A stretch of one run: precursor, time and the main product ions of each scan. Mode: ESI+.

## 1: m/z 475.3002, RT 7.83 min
251.0473 (100)
307.1044 (39)
363.1776 (31)
252.0468 (30)
473.3344 (26)
294.2159 (25)
473.3801 (23)
153.0693 (23)
449.0166 (22)
132.0842 (21)
184.8893 (21)
168.1399 (21)
258.2307 (20)
94.0632 (18)
147.1197 (18)
167.0414 (18)
226.1487 (18)
391.8599 (18)

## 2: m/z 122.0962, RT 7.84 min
106.0632 (100)
107.0727 (96)
122.0928 (58)
107.0498 (27)
111.0529 (4)

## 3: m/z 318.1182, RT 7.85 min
260.0576 (100)
316.2625 (65)
300.2299 (50)
107.0473 (40)
261.0656 (37)
316.1100 (33)
195.0972 (32)
262.0513 (31)
272.0914 (31)
123.0783 (27)
119.0803 (26)
129.0691 (24)
213.1092 (24)
216.0481 (23)
257.0994 (23)
209.1298 (22)
211.0888 (22)
135.0781 (21)

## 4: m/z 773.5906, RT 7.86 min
773.5858 (100)
219.1722 (73)
305.1854 (15)
660.4442 (14)
220.1760 (12)
509.3484 (12)
564.3901 (11)
107.1240 (9)
527.8220 (9)
203.1391 (9)
685.3083 (9)
664.9019 (9)
293.1650 (9)
497.7267 (8)
423.2722 (8)
233.1308 (8)
537.3854 (8)
542.6305 (8)

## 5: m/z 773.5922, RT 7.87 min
219.1714 (100)
773.5874 (69)
220.1763 (17)
163.1106 (13)
509.3395 (13)
203.1425 (12)
305.1912 (11)
122.0980 (10)
510.3486 (9)
356.0851 (9)
539.3946 (9)
484.0784 (8)
399.2303 (8)
715.5038 (8)
234.9639 (8)
247.9997 (8)
567.4301 (7)
163.1272 (7)

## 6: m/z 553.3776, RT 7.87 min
553.3777 (100)
220.1073 (10)
551.4191 (8)
404.0209 (8)
186.1525 (7)
489.9202 (7)
550.7141 (7)
293.1652 (7)
347.8552 (7)
229.1938 (7)
148.1183 (7)
372.3801 (7)
345.2689 (7)
419.0936 (7)
120.8892 (6)
535.9839 (6)
133.0942 (6)
503.3287 (6)

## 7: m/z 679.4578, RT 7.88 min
679.4620 (100)
537.3937 (54)
677.4401 (30)
455.1909 (29)
121.1015 (25)
131.0698 (25)
642.4359 (25)
492.1520 (24)
677.7689 (24)
676.4506 (24)
330.1019 (22)
408.2004 (22)
539.3299 (21)
644.4200 (21)
483.2666 (20)
199.1769 (20)
521.3306 (19)
418.2465 (18)

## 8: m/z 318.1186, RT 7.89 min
316.2602 (100)
300.2308 (52)
301.2351 (50)
260.0555 (34)
202.1252 (13)
230.1532 (11)
262.0576 (11)
187.1098 (11)
286.2098 (10)
114.0089 (10)
196.0807 (10)
174.0899 (10)
105.0690 (9)
124.8805 (9)
135.1147 (9)
180.0472 (9)
262.1798 (9)
272.0859 (9)

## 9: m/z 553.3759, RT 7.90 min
553.3759 (100)
550.6249 (42)
551.6297 (41)
511.3989 (20)
298.3475 (19)
149.1346 (18)
509.2002 (17)
551.7659 (17)
105.0719 (17)
135.1111 (16)
289.0799 (16)
119.0840 (16)
227.1645 (16)
213.1588 (15)
125.1276 (15)
249.0196 (14)
297.2657 (14)
326.2944 (14)

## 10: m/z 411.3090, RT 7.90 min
291.3143 (100)
95.0852 (78)
179.8550 (75)
243.1808 (72)
163.1440 (68)
329.1012 (65)
256.1718 (63)
409.2550 (62)
149.0793 (60)
355.2558 (58)
119.0840 (57)
407.4089 (57)
267.2087 (55)
203.1774 (49)
122.9684 (48)
208.0233 (48)
235.1075 (48)
190.0124 (46)

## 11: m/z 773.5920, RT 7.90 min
773.5810 (100)
219.1738 (72)
163.1135 (46)
203.1405 (34)
249.1223 (31)
156.0933 (25)
723.1507 (25)
289.1239 (23)
325.2813 (22)
658.2881 (22)
119.0688 (22)
128.1018 (22)
176.0317 (22)
115.0740 (21)
728.5023 (21)
220.1774 (20)
708.4429 (20)
771.4663 (20)

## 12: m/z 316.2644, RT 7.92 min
316.2614 (100)
300.2301 (82)
301.2363 (21)
286.2132 (12)
202.1255 (8)
189.1107 (7)
174.0974 (7)
287.2105 (7)
285.2041 (6)
285.2131 (6)
260.1908 (5)
230.1548 (5)
245.1759 (5)
178.0576 (4)
256.0761 (4)
250.1704 (4)
152.1251 (4)
259.1986 (4)

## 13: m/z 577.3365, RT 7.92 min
240.9574 (100)
242.9564 (88)
409.1417 (65)
575.3815 (47)
168.9375 (35)
150.9255 (34)
410.1520 (32)
410.1935 (32)
218.0804 (29)
411.1429 (26)
294.3148 (25)
227.1494 (25)
186.9520 (24)
222.9434 (23)
249.1169 (22)
347.1912 (22)
233.2191 (22)
241.9633 (22)

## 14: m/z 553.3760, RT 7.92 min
553.3818 (100)
550.6320 (30)
551.3602 (21)
551.6338 (19)
301.1941 (18)
551.4027 (18)
139.1409 (17)
326.3159 (17)
298.3483 (17)
354.2884 (17)
109.0984 (16)
195.9346 (16)
115.9661 (15)
173.1597 (15)
386.2497 (15)
484.4333 (15)
533.2688 (15)
217.0881 (14)

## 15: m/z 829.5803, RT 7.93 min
755.5009 (100)
717.4437 (77)
756.4988 (63)
754.4716 (50)
829.5700 (41)
758.4933 (29)
716.4490 (27)
757.5028 (27)
273.1892 (26)
757.5654 (25)
827.4854 (24)
166.0986 (23)
260.1357 (23)
416.2870 (23)
773.4975 (23)
683.4706 (22)
716.2250 (22)
175.0693 (21)

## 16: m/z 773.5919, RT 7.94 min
219.1726 (100)
773.5845 (78)
220.1772 (40)
771.5112 (21)
194.9912 (18)
537.3903 (17)
179.1428 (16)
203.0666 (15)
207.1055 (14)
293.1140 (14)
607.3911 (14)
298.1343 (13)
107.0189 (13)
153.1431 (13)
692.9683 (13)
175.1297 (13)
204.0434 (13)
218.2714 (13)

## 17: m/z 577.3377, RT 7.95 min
240.9567 (100)
409.1492 (92)
168.9377 (84)
577.3354 (82)
242.9584 (64)
241.9580 (31)
575.5282 (31)
188.9464 (29)
411.1461 (27)
535.3011 (25)
575.3958 (25)
224.9447 (24)
186.9409 (21)
111.1200 (20)
199.1460 (20)
461.3135 (20)
135.1249 (19)
207.1399 (18)

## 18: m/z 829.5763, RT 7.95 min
755.4953 (100)
756.5106 (62)
537.3996 (37)
757.5134 (31)
728.5043 (23)
698.4439 (23)
749.5440 (23)
754.5013 (23)
613.8641 (22)
715.4376 (22)
716.4594 (21)
539.3807 (20)
313.3031 (20)
365.1600 (20)
143.0099 (19)
277.1379 (19)
801.6176 (18)
70.0188 (17)

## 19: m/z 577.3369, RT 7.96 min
240.9572 (100)
168.9384 (51)
242.9562 (35)
411.1314 (25)
222.9460 (24)
241.9493 (23)
575.3914 (22)
409.1405 (19)
278.2357 (19)
575.8195 (18)
487.2759 (15)
468.4846 (15)
109.1004 (14)
139.1431 (14)
224.9468 (14)
85.9177 (13)
96.9986 (13)
77.9847 (13)

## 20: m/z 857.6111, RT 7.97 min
755.4974 (100)
756.5027 (89)
231.0014 (78)
757.4959 (76)
855.6085 (73)
162.9304 (45)
218.9943 (42)
216.9853 (42)
754.5012 (37)
329.1040 (35)
143.0369 (34)
208.9797 (33)
220.9773 (32)
572.3715 (32)
247.0366 (30)
743.5345 (29)
279.0630 (29)
285.0497 (29)

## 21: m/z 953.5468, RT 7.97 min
563.2270 (100)
537.3912 (87)
675.3381 (77)
619.2880 (76)
564.2255 (58)
163.1107 (53)
147.0761 (47)
107.0460 (37)
731.4197 (33)
205.1200 (32)
415.1763 (31)
164.1134 (27)
439.2775 (26)
577.0141 (24)
621.2913 (23)
437.2906 (21)
538.3964 (21)
345.2725 (21)

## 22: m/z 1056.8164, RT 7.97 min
538.3962 (100)
537.3917 (97)
539.3941 (59)
540.3931 (20)
541.3975 (4)
536.8568 (1)
543.8690 (1)
540.1743 (1)
303.1348 (1)
543.3829 (1)
538.1166 (1)

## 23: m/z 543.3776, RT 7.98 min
540.3928 (100)
145.1011 (61)
543.3857 (54)
541.4501 (50)
218.9893 (48)
543.3714 (47)
102.0136 (43)
111.0613 (42)
241.0252 (42)
331.1097 (41)
490.3786 (41)
413.2063 (40)
180.9644 (39)
160.9371 (39)
541.4047 (39)
223.0910 (38)
259.2327 (38)
438.3300 (37)

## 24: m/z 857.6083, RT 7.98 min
755.5000 (100)
857.6027 (54)
757.5009 (37)
813.5760 (36)
162.9330 (35)
756.4988 (35)
329.1083 (27)
855.5956 (25)
574.9031 (21)
412.3773 (20)
219.0956 (18)
405.1420 (18)
537.3844 (18)
388.2354 (18)
373.1603 (18)
381.2899 (17)
687.4362 (17)
143.0123 (17)

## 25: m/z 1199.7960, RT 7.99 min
537.3909 (100)
538.3943 (46)
685.4330 (24)
686.4321 (12)
539.3953 (12)
540.4072 (6)
219.1725 (5)
415.1587 (5)
1197.7645 (5)
786.3717 (4)
687.4352 (4)
682.6591 (3)
686.8988 (3)
1195.0348 (3)
374.8733 (3)
375.2125 (3)
538.1381 (3)
347.4062 (3)

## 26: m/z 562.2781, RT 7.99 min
91.0530 (100)
121.0994 (82)
238.1047 (68)
559.4926 (62)
337.1877 (61)
166.8048 (60)
159.0063 (59)
193.1972 (58)
503.3288 (58)
559.4167 (58)
560.3812 (56)
291.0901 (54)
305.1587 (54)
93.0658 (52)
161.0558 (51)
95.0832 (49)
195.0302 (49)
227.2034 (49)

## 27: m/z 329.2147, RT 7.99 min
144.9364 (100)
312.2307 (97)
116.9305 (91)
162.9343 (89)
298.2478 (62)
148.9261 (60)
136.9450 (59)
184.1079 (58)
241.1024 (57)
174.0897 (56)
223.0910 (56)
132.0790 (53)
137.0545 (53)
220.2018 (52)
146.9338 (50)
147.9561 (50)
213.0570 (50)
189.9848 (49)

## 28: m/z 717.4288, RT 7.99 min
497.2773 (100)
498.2791 (59)
714.9684 (28)
441.2089 (27)
435.2933 (26)
538.4244 (25)
193.1474 (25)
196.0182 (24)
607.3979 (24)
131.8892 (24)
537.3996 (24)
105.0636 (23)
117.0919 (22)
191.8660 (22)
193.1723 (22)
485.3274 (22)
135.0787 (22)
165.0869 (22)

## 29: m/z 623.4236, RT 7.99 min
621.4158 (100)
242.9558 (76)
579.3318 (39)
580.3303 (33)
411.1461 (31)
623.4240 (30)
537.4009 (26)
275.1226 (26)
412.1443 (23)
172.9293 (23)
170.9356 (21)
430.3781 (20)
525.3285 (20)
190.9518 (17)
188.9431 (15)
229.1561 (15)
413.1391 (15)
117.0898 (14)

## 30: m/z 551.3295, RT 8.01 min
551.3214 (100)
125.1409 (21)
528.0147 (21)
238.1693 (18)
267.0363 (18)
319.9795 (18)
361.1928 (17)
186.0899 (16)
296.2029 (16)
95.0871 (15)
114.8585 (15)
531.4138 (15)
548.3630 (15)
417.2217 (15)
509.3844 (15)
535.1874 (15)
179.0604 (15)
270.1221 (15)

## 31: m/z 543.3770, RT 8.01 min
540.3953 (100)
543.3788 (40)
541.4236 (36)
233.0144 (32)
218.9980 (31)
220.9735 (30)
541.3971 (30)
216.9812 (28)
405.1382 (28)
167.0492 (26)
148.9589 (24)
329.1001 (24)
189.0588 (23)
162.9372 (23)
176.1506 (23)
220.2404 (23)
541.4863 (23)
248.0438 (22)

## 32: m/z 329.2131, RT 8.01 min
182.9408 (100)
162.9335 (99)
180.9420 (72)
136.9359 (71)
126.9810 (57)
99.8879 (53)
315.2405 (52)
156.0784 (51)
194.9358 (51)
199.1265 (49)
210.9734 (49)
222.9959 (48)
230.1532 (48)
242.3032 (48)
259.1303 (48)
240.2596 (47)
202.9930 (46)
218.9809 (46)

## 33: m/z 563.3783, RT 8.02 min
563.3779 (100)
561.3989 (35)
101.0310 (21)
290.1096 (18)
94.0670 (18)
150.0968 (18)
193.1171 (18)
310.3074 (18)
188.9822 (17)
241.1860 (17)
409.3195 (17)
436.2575 (17)
499.4117 (17)
561.3419 (17)
161.0963 (16)
177.1717 (16)
259.0085 (16)
505.3405 (16)

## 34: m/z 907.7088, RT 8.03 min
537.3923 (100)
538.3957 (33)
393.2950 (16)
539.3950 (10)
394.2960 (4)
540.3965 (3)

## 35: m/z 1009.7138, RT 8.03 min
537.3919 (100)
495.2977 (36)
538.3954 (33)
539.3939 (9)
496.2990 (8)
540.3971 (3)
497.3044 (2)
329.2090 (2)
473.3163 (1)
284.8148 (1)

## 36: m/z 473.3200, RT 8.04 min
361.1899 (100)
305.1266 (89)
249.0656 (80)
362.1954 (27)
250.0669 (23)
306.1363 (17)
417.2478 (16)
173.0341 (9)
119.0579 (9)
471.3669 (9)
145.1083 (7)
323.1488 (7)
359.2358 (7)
471.3279 (7)
62.9012 (7)
250.0957 (7)
76.0893 (6)
259.0244 (6)

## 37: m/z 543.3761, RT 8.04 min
222.9981 (100)
180.9424 (98)
540.3953 (95)
541.4040 (79)
541.4404 (79)
190.9724 (67)
218.9763 (57)
162.9381 (52)
307.1857 (52)
329.1060 (48)
509.1552 (48)
76.9983 (42)
144.0935 (42)
331.0941 (42)
172.9895 (42)
231.0085 (41)
148.9043 (39)
338.1168 (39)

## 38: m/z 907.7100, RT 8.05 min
537.3931 (100)
538.3951 (29)
393.2964 (13)
539.3945 (8)
394.2994 (2)
540.3928 (2)
369.2013 (1)

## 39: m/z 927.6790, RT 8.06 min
537.3928 (100)
538.3959 (31)
539.3936 (10)
413.2635 (6)
540.3920 (3)
414.2691 (2)
301.1356 (2)
369.2028 (1)

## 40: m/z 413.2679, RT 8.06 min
189.0150 (100)
301.1398 (80)
413.2713 (75)
325.1591 (52)
189.1655 (50)
147.1293 (47)
301.1699 (47)
411.3218 (44)
219.2135 (43)
242.0739 (43)
149.1327 (42)
213.1616 (42)
270.2266 (42)
339.1862 (42)
367.3428 (42)
133.1001 (40)
161.1417 (40)
123.1163 (39)

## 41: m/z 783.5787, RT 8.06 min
393.2944 (100)
413.2629 (35)
394.2975 (24)
414.2667 (17)
301.1394 (6)
281.1699 (5)
189.0149 (4)
415.2740 (3)
395.3026 (3)
393.1957 (2)
302.1411 (2)
781.5128 (2)
411.3069 (2)
171.0049 (2)
123.0920 (2)
362.1919 (2)
226.8466 (2)
355.0343 (2)

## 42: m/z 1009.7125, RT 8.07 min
537.3925 (100)
495.2976 (30)
538.3922 (21)
539.3983 (9)
496.3013 (5)
497.2846 (4)
536.9429 (3)
191.1801 (3)
492.2228 (3)
460.3310 (3)
535.9426 (3)
186.1254 (3)
470.7191 (3)
540.4064 (3)
290.9407 (3)
353.2925 (3)
397.7286 (3)
444.3639 (3)

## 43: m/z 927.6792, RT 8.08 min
537.3925 (100)
538.3967 (33)
539.3944 (15)
413.2635 (10)
540.3973 (4)
414.2665 (3)
369.2125 (2)
415.2681 (2)
536.9932 (1)
923.0203 (1)
408.8727 (1)
301.1383 (1)
536.4222 (1)
525.3289 (1)
537.3047 (1)
483.1553 (1)
274.3322 (1)
538.2759 (1)

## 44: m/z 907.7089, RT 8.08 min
537.3920 (100)
538.3936 (26)
393.2941 (23)
539.3992 (13)
395.3666 (8)
539.3568 (7)
394.2909 (6)
905.2833 (6)
537.9031 (5)
219.1683 (5)
905.6691 (5)
165.1663 (5)
143.0180 (5)
904.1039 (5)
481.4283 (5)
539.1317 (5)
299.8279 (5)
233.1523 (5)

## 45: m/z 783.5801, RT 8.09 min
122.0965 (100)
124.0856 (87)
214.1247 (81)
489.3306 (74)
123.0950 (68)
356.0779 (65)
781.0552 (62)
131.0563 (60)
591.3409 (60)
268.2021 (59)
300.1520 (59)
551.3174 (58)
475.2863 (56)
576.3983 (56)
122.9375 (55)
447.2976 (53)
619.2712 (53)
163.0170 (52)

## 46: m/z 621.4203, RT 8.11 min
240.9596 (100)
242.9583 (93)
168.9345 (54)
621.4177 (53)
577.3298 (51)
578.3384 (38)
579.3308 (38)
411.1441 (34)
619.3999 (32)
241.9615 (31)
170.9315 (29)
222.9504 (28)
243.9561 (26)
580.3456 (26)
412.1346 (25)
537.3895 (24)
409.1394 (22)
410.1342 (22)

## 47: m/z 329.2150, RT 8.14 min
134.9386 (100)
162.9370 (82)
190.9766 (78)
148.0918 (54)
314.2414 (54)
118.9422 (49)
231.0024 (49)
184.9299 (48)
299.2112 (48)
170.9484 (47)
180.9502 (47)
188.9911 (47)
196.1158 (47)
186.1282 (46)
187.1179 (46)
182.9324 (44)
234.9519 (44)
95.0891 (42)

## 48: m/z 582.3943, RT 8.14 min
122.0958 (100)
582.3958 (19)
123.0933 (18)
124.0849 (14)
242.9534 (11)
347.1704 (8)
240.9560 (6)
107.0746 (6)
235.0617 (5)
291.1118 (5)
100.0291 (4)
105.0678 (4)
204.1402 (4)
223.1030 (4)
159.1168 (4)
549.8787 (4)
571.2963 (4)
580.4545 (4)

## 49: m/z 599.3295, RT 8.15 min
599.3225 (100)
317.1195 (5)
138.1252 (4)
597.3863 (4)
207.9571 (3)
465.1003 (3)
259.0531 (3)
597.4469 (3)
597.5955 (3)
555.4510 (3)
584.3813 (3)
596.3916 (3)
283.2632 (3)
496.7990 (3)
596.2290 (3)
597.3474 (3)
137.1126 (3)
419.8558 (3)

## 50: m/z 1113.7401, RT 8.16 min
599.3228 (100)
600.3240 (38)
601.3254 (14)
537.3964 (11)
538.3907 (3)
541.4396 (2)
539.4105 (2)
599.5994 (1)
599.2324 (1)
214.1361 (1)
260.1723 (1)
228.2335 (1)
399.1189 (1)
596.6422 (1)
599.4689 (1)
598.4229 (1)
238.2428 (1)
373.3537 (1)

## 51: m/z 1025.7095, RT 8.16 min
537.3918 (100)
538.3926 (40)
511.2914 (22)
539.3904 (16)
512.2938 (7)
265.9573 (4)
537.4668 (3)
513.3003 (3)
468.5276 (2)
540.3903 (2)
507.2903 (2)
274.1802 (2)
218.1067 (2)
538.4979 (2)
300.1550 (2)
365.3927 (2)
104.9963 (2)
184.9108 (2)

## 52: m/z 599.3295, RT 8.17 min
599.3206 (100)
569.2731 (5)
219.1732 (4)
278.8568 (4)
155.0653 (4)
262.1763 (4)
574.8694 (4)
123.1051 (3)
138.1295 (3)
189.0175 (3)
529.4603 (3)
596.8026 (3)
113.0989 (3)
538.4010 (3)
201.1367 (3)
510.2512 (3)
216.1739 (3)
111.1284 (3)

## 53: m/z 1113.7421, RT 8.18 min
599.3223 (100)
600.3281 (42)
537.3768 (15)
539.3821 (7)
601.3335 (6)
538.4069 (6)
602.3398 (5)
459.0377 (5)
538.3994 (5)
600.5818 (5)
287.1808 (4)
527.3145 (4)
578.9808 (4)
598.9245 (4)
603.3741 (4)
543.3679 (4)
898.6613 (4)
464.8856 (4)

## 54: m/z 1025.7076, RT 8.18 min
537.3912 (100)
538.3921 (44)
539.3965 (16)
511.2984 (15)
389.7623 (12)
540.3947 (10)
511.4973 (10)
510.3906 (10)
539.4730 (9)
415.1747 (9)
438.8883 (9)
855.4899 (8)
682.3727 (8)
129.9919 (8)
165.1635 (8)
369.1912 (8)
494.4461 (8)
226.9474 (8)

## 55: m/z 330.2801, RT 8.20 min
330.2757 (100)
314.2466 (64)
315.2504 (32)
300.2275 (19)
230.1526 (15)
232.1666 (11)
316.2486 (7)
245.1743 (6)
106.0637 (6)
258.1810 (6)
174.0869 (5)
240.2624 (5)
299.2250 (5)
202.1222 (5)
298.2124 (5)
190.1276 (5)
301.2389 (4)
197.0982 (4)

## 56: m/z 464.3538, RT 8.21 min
408.2846 (100)
163.1064 (59)
246.1803 (57)
409.2899 (55)
117.0726 (41)
220.1808 (40)
187.1588 (38)
410.2824 (38)
296.1700 (35)
95.0949 (34)
313.2822 (33)
461.3878 (33)
219.1741 (32)
392.2146 (32)
352.2241 (31)
447.4027 (31)
203.1320 (30)
354.3223 (29)

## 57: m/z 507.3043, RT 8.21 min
505.3314 (100)
507.3012 (49)
505.4619 (23)
470.4732 (20)
505.4216 (20)
407.2563 (18)
463.2354 (18)
109.0942 (17)
316.8009 (17)
95.0794 (16)
394.3303 (16)
173.1126 (15)
261.2235 (15)
285.1711 (15)
470.3566 (15)
95.0968 (15)
133.1012 (15)
105.0678 (14)

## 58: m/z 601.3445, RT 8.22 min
601.3386 (100)
537.3879 (3)
569.9509 (3)
597.8102 (3)
510.6924 (2)
543.3500 (2)
454.3763 (2)
322.2193 (2)
261.2846 (2)
599.5161 (2)
598.8472 (2)
324.0763 (2)
443.3199 (2)
330.1564 (2)
235.0489 (2)
135.0649 (2)
143.0132 (2)
308.1738 (2)

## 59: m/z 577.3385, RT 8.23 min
240.9576 (100)
449.2212 (89)
505.2836 (67)
450.2223 (63)
242.9551 (53)
393.1568 (46)
168.9348 (40)
337.0956 (28)
186.9472 (26)
577.3300 (25)
411.1441 (23)
196.9409 (22)
409.1487 (22)
222.9409 (22)
259.0484 (21)
412.1492 (21)
506.2869 (19)
575.4041 (18)

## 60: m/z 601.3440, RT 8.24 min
601.3394 (100)
537.3989 (11)
599.3181 (7)
561.8351 (5)
107.0854 (4)
598.7155 (4)
482.2978 (4)
162.1185 (4)
107.9889 (4)
109.1025 (4)
185.9110 (4)
495.3010 (4)
599.5411 (4)
155.0605 (4)
161.0710 (4)
213.1500 (4)
311.2913 (4)
295.8773 (3)

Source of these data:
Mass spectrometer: maXis
Preparation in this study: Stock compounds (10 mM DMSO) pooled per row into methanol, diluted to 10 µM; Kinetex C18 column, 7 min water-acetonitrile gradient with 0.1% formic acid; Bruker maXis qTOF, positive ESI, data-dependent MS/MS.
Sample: extract: methanol; run type: standard; dose: 10 µM
Dataset: NIH Pharmacologically Active Library
Repository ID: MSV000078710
